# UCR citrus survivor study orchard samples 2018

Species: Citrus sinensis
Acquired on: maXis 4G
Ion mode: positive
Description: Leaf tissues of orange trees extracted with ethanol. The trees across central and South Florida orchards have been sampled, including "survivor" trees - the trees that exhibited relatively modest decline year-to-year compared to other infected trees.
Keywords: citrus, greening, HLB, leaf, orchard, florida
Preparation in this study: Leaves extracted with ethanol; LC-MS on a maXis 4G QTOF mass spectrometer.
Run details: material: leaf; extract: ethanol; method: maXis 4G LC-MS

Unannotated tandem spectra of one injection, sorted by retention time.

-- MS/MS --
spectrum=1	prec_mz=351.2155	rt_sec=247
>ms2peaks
(85.0279, 4.0)
(98.9786, 4.3)
(109.0683, 3.4)
(129.9931, 3.2)
(136.1177, 3.4)
(140.0312, 3.8)
(148.1213, 4.1)
(152.1461, 3.0)
(171.1198, 3.6)
(179.0293, 4.4)
(193.0724, 3.3)
(243.0984, 3.3)
(260.1129, 4.0)
(303.1643, 4.9)
(311.0666, 3.0)
(313.0390, 3.5)
(332.1512, 3.6)
(333.1904, 4.0)
(341.9821, 3.6)
(349.1457, 12.6)
(349.1974, 3.6)
(351.2171, 100.0)

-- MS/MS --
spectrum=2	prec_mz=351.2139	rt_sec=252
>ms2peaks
(129.9881, 2.3)
(204.0814, 3.1)
(231.0962, 3.9)
(243.1554, 2.1)
(247.0616, 2.2)
(247.0850, 10.4)
(248.0899, 2.1)
(262.0460, 2.1)
(275.0783, 2.8)
(277.0967, 2.1)
(277.2292, 2.5)
(294.2440, 2.7)
(303.1000, 2.1)
(306.1285, 11.1)
(307.1147, 2.7)
(316.0654, 2.9)
(324.0917, 4.6)
(333.2132, 2.8)
(349.0531, 3.5)
(349.1413, 21.0)
(349.1991, 7.2)
(351.2138, 100.0)

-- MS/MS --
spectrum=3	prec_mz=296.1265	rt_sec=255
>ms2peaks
(103.0555, 2.1)
(105.0721, 3.2)
(113.1039, 2.1)
(119.0493, 9.4)
(119.0832, 2.1)
(120.0601, 2.4)
(133.0998, 2.6)
(135.0566, 2.0)
(135.0804, 20.6)
(144.0456, 3.5)
(144.0812, 4.1)
(147.0443, 100.0)
(148.0455, 6.2)
(163.0402, 4.9)
(167.0888, 2.2)
(175.0349, 6.2)
(240.9164, 2.2)
(241.0891, 2.9)
(249.1018, 2.4)
(260.1250, 2.6)
(277.2310, 2.8)
(296.1287, 91.7)

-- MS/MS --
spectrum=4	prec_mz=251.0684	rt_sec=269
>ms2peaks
(105.0710, 9.8)
(107.0492, 8.1)
(108.0537, 10.1)
(134.0619, 21.0)
(138.0567, 12.7)
(143.0834, 10.7)
(149.0604, 19.6)
(166.0908, 8.6)
(169.1216, 9.2)
(173.0968, 28.5)
(182.0690, 12.1)
(190.0839, 13.5)
(205.1204, 8.6)
(205.1653, 10.4)
(205.2092, 11.2)
(211.0820, 8.9)
(226.0313, 10.9)
(232.1321, 21.0)
(235.1725, 9.2)
(243.0677, 12.4)
(249.0778, 13.0)
(251.0682, 100.0)

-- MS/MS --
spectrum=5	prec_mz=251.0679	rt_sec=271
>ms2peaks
(85.0643, 18.7)
(93.0749, 11.7)
(95.0884, 10.2)
(107.0912, 11.7)
(127.1160, 12.3)
(129.0913, 14.6)
(133.1099, 8.2)
(134.0626, 15.8)
(151.0757, 12.3)
(151.1230, 10.8)
(157.0605, 9.6)
(158.1105, 9.6)
(159.1130, 8.8)
(167.0911, 14.6)
(173.0998, 9.4)
(183.0235, 11.7)
(208.1043, 10.2)
(209.1165, 8.8)
(223.0373, 9.1)
(247.0552, 10.2)
(249.1077, 13.5)
(251.0672, 100.0)

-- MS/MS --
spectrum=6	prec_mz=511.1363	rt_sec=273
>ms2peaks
(245.0810, 3.6)
(251.0690, 5.2)
(265.0839, 11.0)
(267.0632, 100.0)
(268.0690, 11.4)
(281.0774, 5.9)
(282.0809, 2.5)
(285.0725, 17.1)
(286.0774, 2.0)
(299.0952, 2.7)
(509.2144, 6.1)

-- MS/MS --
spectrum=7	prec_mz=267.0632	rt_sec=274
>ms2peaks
(83.0535, 5.7)
(133.0583, 6.5)
(145.0981, 5.5)
(147.0666, 6.2)
(161.0634, 7.2)
(167.0849, 5.8)
(175.0405, 6.2)
(178.9843, 7.3)
(195.0775, 13.5)
(196.0807, 10.0)
(200.2283, 6.5)
(205.1981, 9.0)
(207.0674, 10.2)
(208.0849, 9.1)
(209.0893, 7.2)
(218.0688, 6.7)
(234.1124, 5.8)
(235.1098, 5.5)
(263.0892, 6.0)
(265.0815, 7.0)
(265.1610, 6.3)
(267.0658, 100.0)

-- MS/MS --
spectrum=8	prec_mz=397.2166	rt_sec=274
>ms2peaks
(129.0690, 3.4)
(145.0658, 4.4)
(155.0854, 16.1)
(157.0649, 4.0)
(158.0735, 5.8)
(171.0797, 4.9)
(173.0970, 27.1)
(185.0977, 3.4)
(197.0957, 13.7)
(199.1121, 9.7)
(213.1257, 3.3)
(219.0812, 6.0)
(221.0966, 3.3)
(223.1134, 6.1)
(233.0928, 3.4)
(237.1277, 7.0)
(265.1595, 11.8)
(275.1435, 5.6)
(289.1578, 5.7)
(303.1384, 100.0)
(304.1418, 21.7)
(397.2165, 11.0)

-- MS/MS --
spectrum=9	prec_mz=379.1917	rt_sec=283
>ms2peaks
(84.0775, 3.9)
(95.0105, 20.1)
(124.0470, 5.1)
(147.0443, 4.6)
(157.0622, 4.5)
(159.0088, 100.0)
(160.0162, 6.4)
(175.0369, 5.1)
(177.0553, 6.6)
(203.0349, 6.6)
(204.0159, 3.8)
(231.0984, 7.6)
(249.0585, 3.9)
(255.1159, 4.9)
(258.0719, 4.7)
(272.1120, 4.1)
(277.1817, 4.6)
(288.0688, 4.3)
(305.0727, 4.0)
(313.1444, 15.9)
(377.1775, 5.5)
(377.2328, 11.4)

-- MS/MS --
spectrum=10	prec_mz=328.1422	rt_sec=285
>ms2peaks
(169.1002, 3.7)
(183.0865, 6.0)
(185.0952, 3.5)
(189.0545, 4.7)
(203.0329, 5.6)
(211.0769, 6.0)
(213.0551, 9.1)
(217.0508, 6.1)
(228.0746, 4.5)
(239.0709, 18.5)
(241.0475, 9.6)
(253.0836, 4.5)
(255.0665, 6.2)
(259.0546, 3.6)
(259.0947, 4.9)
(271.0967, 13.2)
(272.1012, 5.1)
(285.1158, 15.3)
(297.1117, 9.5)
(298.1169, 5.2)
(302.0641, 3.5)
(328.1445, 100.0)

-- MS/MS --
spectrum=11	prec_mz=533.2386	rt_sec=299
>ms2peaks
(120.0448, 18.9)
(159.0790, 17.5)
(161.0602, 60.8)
(185.0969, 23.0)
(187.0760, 19.1)
(243.1031, 29.4)
(244.0595, 29.2)
(249.1153, 27.7)
(259.0991, 17.7)
(261.1184, 17.9)
(272.0568, 39.7)
(273.0632, 37.6)
(274.0696, 25.1)
(369.2066, 46.3)
(411.2218, 45.8)
(413.1974, 37.4)
(429.2280, 23.9)
(455.2058, 36.2)
(473.2198, 19.1)
(514.1486, 27.4)
(515.2310, 28.7)
(533.2422, 100.0)

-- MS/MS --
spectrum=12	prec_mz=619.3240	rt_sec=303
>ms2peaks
(125.0570, 22.7)
(143.0812, 4.0)
(152.0675, 4.4)
(159.1160, 4.1)
(183.0774, 9.4)
(227.0787, 4.0)
(259.0950, 4.6)
(259.1669, 49.3)
(260.1712, 5.9)
(270.0555, 4.2)
(281.0767, 70.4)
(282.0801, 12.8)
(283.0928, 35.0)
(299.0922, 14.2)
(312.0876, 4.0)
(327.1244, 5.7)
(345.1360, 14.4)
(361.2344, 100.0)
(362.2372, 36.0)
(363.2439, 5.9)
(367.1182, 5.2)
(617.1943, 5.0)

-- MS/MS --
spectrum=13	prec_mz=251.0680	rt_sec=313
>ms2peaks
(86.0359, 10.1)
(105.0340, 32.1)
(115.0738, 39.7)
(119.0832, 8.7)
(120.0454, 9.6)
(121.0497, 14.4)
(123.0840, 13.8)
(134.0565, 5.9)
(149.1330, 21.4)
(166.0832, 8.5)
(168.0932, 7.6)
(186.9209, 7.9)
(194.0963, 9.0)
(195.0619, 22.8)
(207.0868, 7.6)
(209.1072, 9.3)
(211.1115, 7.0)
(220.0696, 5.4)
(225.0479, 9.6)
(237.1920, 7.9)
(247.0518, 8.5)
(251.0658, 100.0)

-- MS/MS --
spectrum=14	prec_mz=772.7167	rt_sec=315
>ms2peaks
(205.0503, 12.7)
(257.1138, 3.4)
(258.0753, 13.5)
(259.0951, 13.1)
(260.0971, 3.7)
(261.1110, 13.7)
(269.0674, 8.7)
(270.0741, 6.4)
(272.0561, 3.6)
(286.0683, 8.5)
(287.0783, 13.0)
(302.1022, 100.0)
(303.1043, 16.3)
(325.0248, 3.5)
(340.0479, 7.8)
(358.0577, 4.3)
(361.0482, 4.3)
(376.0711, 10.7)
(394.0800, 6.7)
(641.1404, 25.5)
(642.1460, 8.1)
(643.1450, 4.7)

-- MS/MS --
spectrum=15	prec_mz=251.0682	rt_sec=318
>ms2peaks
(95.0499, 0.6)
(105.0323, 1.2)
(149.0574, 0.6)
(152.0804, 0.7)
(156.0944, 0.6)
(163.8001, 0.5)
(181.0855, 0.5)
(185.0979, 0.8)
(194.0923, 0.9)
(195.0759, 0.6)
(200.1242, 0.6)
(203.1022, 0.7)
(215.1138, 0.7)
(217.1210, 0.8)
(218.1249, 0.5)
(228.9978, 0.5)
(232.1420, 2.1)
(233.1448, 0.8)
(235.1455, 0.5)
(251.0690, 100.0)

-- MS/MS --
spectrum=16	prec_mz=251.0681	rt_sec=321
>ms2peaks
(134.0595, 0.6)
(251.0690, 100.0)

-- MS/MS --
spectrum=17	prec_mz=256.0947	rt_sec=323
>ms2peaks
(128.0599, 7.3)
(161.0639, 8.0)
(171.0820, 7.2)
(175.0466, 8.7)
(189.0529, 18.4)
(201.0515, 22.7)
(202.0299, 5.7)
(202.0901, 5.3)
(203.1160, 5.3)
(205.0505, 32.6)
(213.0514, 8.9)
(213.0856, 7.3)
(215.0723, 8.5)
(217.0506, 13.7)
(217.0838, 13.6)
(227.0713, 9.5)
(228.0713, 9.5)
(229.0500, 100.0)
(231.0724, 6.3)
(243.0690, 6.6)
(244.0741, 17.9)
(256.0963, 16.0)

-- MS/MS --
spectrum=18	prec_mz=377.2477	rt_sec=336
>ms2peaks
(85.0634, 10.9)
(125.0603, 8.6)
(169.1026, 7.5)
(171.1148, 10.1)
(193.0494, 12.3)
(221.1336, 9.4)
(229.0876, 8.6)
(233.1299, 8.8)
(246.1377, 8.7)
(262.1704, 7.8)
(273.1602, 10.2)
(275.1658, 12.6)
(279.1706, 11.6)
(287.1827, 9.4)
(302.2061, 7.8)
(316.0743, 12.2)
(347.1034, 10.6)
(359.2396, 48.2)
(360.2379, 8.7)
(375.1097, 16.9)
(375.2098, 8.9)
(377.2479, 100.0)

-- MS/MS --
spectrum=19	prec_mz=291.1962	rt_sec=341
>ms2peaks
(89.0630, 4.7)
(134.0600, 21.7)
(185.0612, 6.1)
(189.1249, 12.8)
(207.1395, 31.1)
(208.1428, 5.1)
(213.0549, 6.6)
(227.0545, 4.9)
(229.0823, 6.4)
(233.1176, 4.2)
(243.0674, 6.1)
(251.0684, 100.0)
(252.0781, 5.7)
(259.1018, 14.0)
(266.0716, 6.9)
(269.0776, 24.4)
(280.0580, 4.5)
(281.0746, 5.7)
(285.0421, 5.2)
(288.0868, 5.2)
(289.1033, 6.5)
(291.1977, 59.3)

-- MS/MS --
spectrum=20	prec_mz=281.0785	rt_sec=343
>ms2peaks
(181.0883, 0.8)
(281.0791, 100.0)

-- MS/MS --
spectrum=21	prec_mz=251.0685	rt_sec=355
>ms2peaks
(105.0331, 4.5)
(107.0478, 3.3)
(107.0836, 4.8)
(121.0662, 3.7)
(134.1022, 4.9)
(158.0086, 4.2)
(159.0321, 10.1)
(159.1147, 6.4)
(177.0461, 3.3)
(182.0493, 3.4)
(194.0939, 4.1)
(201.1617, 2.7)
(203.0183, 3.4)
(207.0620, 4.2)
(207.1603, 2.7)
(219.0716, 2.7)
(219.1813, 3.8)
(220.1748, 4.7)
(228.0605, 5.4)
(234.0855, 7.8)
(249.1835, 10.7)
(251.0665, 100.0)

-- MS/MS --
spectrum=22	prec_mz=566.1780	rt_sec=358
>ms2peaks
(189.0544, 2.1)
(251.0675, 30.6)
(252.0710, 4.2)
(254.0777, 2.1)
(267.0547, 8.9)
(269.0808, 6.3)
(282.0762, 34.7)
(283.0790, 7.7)
(286.0692, 4.6)
(316.1184, 13.8)
(317.1192, 3.8)
(323.1512, 2.4)
(324.0182, 2.2)
(338.1002, 100.0)
(339.1024, 19.7)
(340.1158, 4.7)
(342.0265, 2.1)
(390.0841, 2.8)
(408.1013, 3.4)

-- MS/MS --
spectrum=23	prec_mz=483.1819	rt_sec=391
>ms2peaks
(131.0495, 25.7)
(131.0882, 4.4)
(133.1018, 5.0)
(184.0744, 5.9)
(189.0555, 73.3)
(201.0887, 4.1)
(203.0740, 6.5)
(229.0876, 12.1)
(252.0735, 7.5)
(255.1153, 4.3)
(265.0868, 12.1)
(266.0881, 5.7)
(281.1187, 22.3)
(307.1306, 6.7)
(309.1357, 4.1)
(354.1338, 9.8)
(355.1367, 8.4)
(362.0436, 3.9)
(448.1214, 4.4)
(480.1499, 15.3)
(481.2000, 100.0)
(483.1831, 45.3)

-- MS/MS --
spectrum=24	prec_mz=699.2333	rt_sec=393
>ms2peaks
(245.1166, 3.2)
(294.0761, 8.5)
(324.0822, 2.0)
(324.1237, 48.7)
(325.1295, 8.8)
(346.1064, 68.0)
(347.1082, 12.8)
(348.1116, 2.7)
(354.1348, 7.8)
(376.1171, 100.0)
(377.1203, 25.3)
(378.1232, 3.0)
(395.1431, 2.1)
(671.1597, 3.8)

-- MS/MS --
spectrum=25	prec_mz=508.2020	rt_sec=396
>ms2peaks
(245.1182, 20.4)
(246.1210, 3.3)
(265.0847, 4.9)
(267.1002, 100.0)
(268.1032, 11.6)
(285.1106, 18.4)
(291.1064, 4.4)
(395.1526, 7.9)
(395.6528, 3.6)

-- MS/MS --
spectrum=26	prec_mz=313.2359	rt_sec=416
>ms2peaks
(159.0455, 3.0)
(183.0772, 2.2)
(201.0575, 2.3)
(201.0858, 2.4)
(203.0324, 2.6)
(211.0757, 3.3)
(215.0337, 22.0)
(215.0712, 8.7)
(216.0374, 2.5)
(216.0746, 2.4)
(229.0883, 3.3)
(239.0707, 5.1)
(242.0551, 4.1)
(257.0814, 100.0)
(258.0828, 12.0)
(259.0974, 2.7)
(271.0951, 2.6)
(286.0729, 3.6)
(313.2364, 98.1)

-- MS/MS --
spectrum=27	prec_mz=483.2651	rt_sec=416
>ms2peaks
(158.0604, 9.2)
(175.0372, 3.7)
(181.0891, 8.3)
(182.0948, 7.1)
(189.0544, 17.0)
(196.1114, 8.2)
(200.1077, 100.0)
(201.1111, 13.1)
(229.0841, 4.7)
(243.1032, 8.7)
(244.0595, 4.5)
(252.0706, 4.4)
(254.0815, 4.3)
(259.0983, 10.1)
(266.1552, 5.5)
(269.1204, 3.4)
(272.0547, 4.6)
(273.0991, 4.1)
(396.0942, 4.7)
(428.1160, 6.1)
(467.3630, 7.1)
(483.2646, 4.5)

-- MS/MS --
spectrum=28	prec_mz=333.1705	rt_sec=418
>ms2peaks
(131.0491, 15.5)
(159.0448, 3.1)
(189.0551, 100.0)
(190.0565, 7.9)
(199.1737, 2.5)
(231.1030, 27.6)
(232.1064, 2.8)
(280.0720, 2.0)
(308.1001, 2.6)

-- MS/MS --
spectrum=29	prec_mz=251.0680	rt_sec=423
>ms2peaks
(77.0395, 9.7)
(83.0492, 9.7)
(111.0818, 10.3)
(131.0526, 8.7)
(135.1150, 10.8)
(137.0584, 8.3)
(148.1964, 9.2)
(189.1676, 9.4)
(192.0759, 8.5)
(200.0456, 14.0)
(200.0807, 10.8)
(206.1065, 11.7)
(208.1121, 8.5)
(219.0649, 11.3)
(219.0968, 9.2)
(220.0689, 15.9)
(232.1028, 8.0)
(233.0631, 8.3)
(249.0477, 8.0)
(249.0802, 9.0)
(249.1114, 46.2)
(251.0714, 100.0)

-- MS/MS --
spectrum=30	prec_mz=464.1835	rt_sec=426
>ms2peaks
(222.0889, 15.1)
(223.0936, 2.0)
(265.0844, 100.0)
(266.0874, 16.7)
(267.0917, 2.7)
(464.1847, 68.3)
